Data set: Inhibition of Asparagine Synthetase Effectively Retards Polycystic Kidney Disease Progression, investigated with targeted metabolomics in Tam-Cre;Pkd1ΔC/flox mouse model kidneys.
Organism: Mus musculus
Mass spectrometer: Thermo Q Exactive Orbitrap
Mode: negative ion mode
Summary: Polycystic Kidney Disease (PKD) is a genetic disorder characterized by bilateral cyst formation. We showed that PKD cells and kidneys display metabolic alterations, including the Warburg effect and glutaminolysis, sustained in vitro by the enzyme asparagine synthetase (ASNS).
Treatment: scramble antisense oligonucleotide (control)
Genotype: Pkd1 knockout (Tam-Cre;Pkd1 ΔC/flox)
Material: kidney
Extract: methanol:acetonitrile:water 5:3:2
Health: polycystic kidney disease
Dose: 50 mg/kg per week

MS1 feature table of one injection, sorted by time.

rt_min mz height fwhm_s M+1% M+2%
3.00 551.363 8.0e4 3 - -
3.00 255.224 7.4e4 2 - -
3.00 337.236 7.2e4 2 - -
3.00 439.379 6.9e4 10 - -
3.01 403.289 7.7e4 6 - -
3.01 597.368 7.7e4 4 - -
3.01 213.150 7.2e4 5 - -
3.01 112.988 6.9e4 5 - -
3.01 538.377 6.9e4 7 - -
3.01 501.398 6.4e4 3 - -
3.01 612.386 6.4e4 7 - -
3.01 592.364 6.4e4 2 - -
3.01 389.274 6.3e4 5 - -
3.01 99.926 3.0e5 7 - -
3.01 797.534 2.0e5 4 - -
3.01 136.863 1.6e5 2 - -
3.01 594.375 1.5e5 11 - -
3.01 389.287 1.1e5 4 40 -
3.01 306.201 9.0e4 7 - -
3.01 241.108 7.4e4 16 - -
3.01 134.897 6.4e4 2 - -
3.01 701.594 2.3e5 4 - -
3.01 366.222 1.5e5 4 - -
3.01 687.578 6.8e4 14 - -
3.02 389.296 3.1e5 11 - -
3.02 375.278 9.7e4 5 - -
3.03 617.482 1.6e5 7 - -
3.03 357.280 1.3e5 2 - -
3.03 367.215 8.1e4 6 - -
3.03 422.328 1.0e5 3 - -
3.03 704.569 7.3e4 11 - -
3.03 789.548 6.7e4 4 - -
3.04 816.518 7.9e4 6 - -
3.04 461.349 6.7e4 17 - -
3.05 629.555 7.2e4 3 - -
3.05 106.041 3.2e5 1 - -
3.05 623.544 1.3e5 2 - -
3.06 83.025 5.1e5 1 - -
3.06 337.236 2.1e5 3 - -
3.06 367.270 1.8e5 6 - -
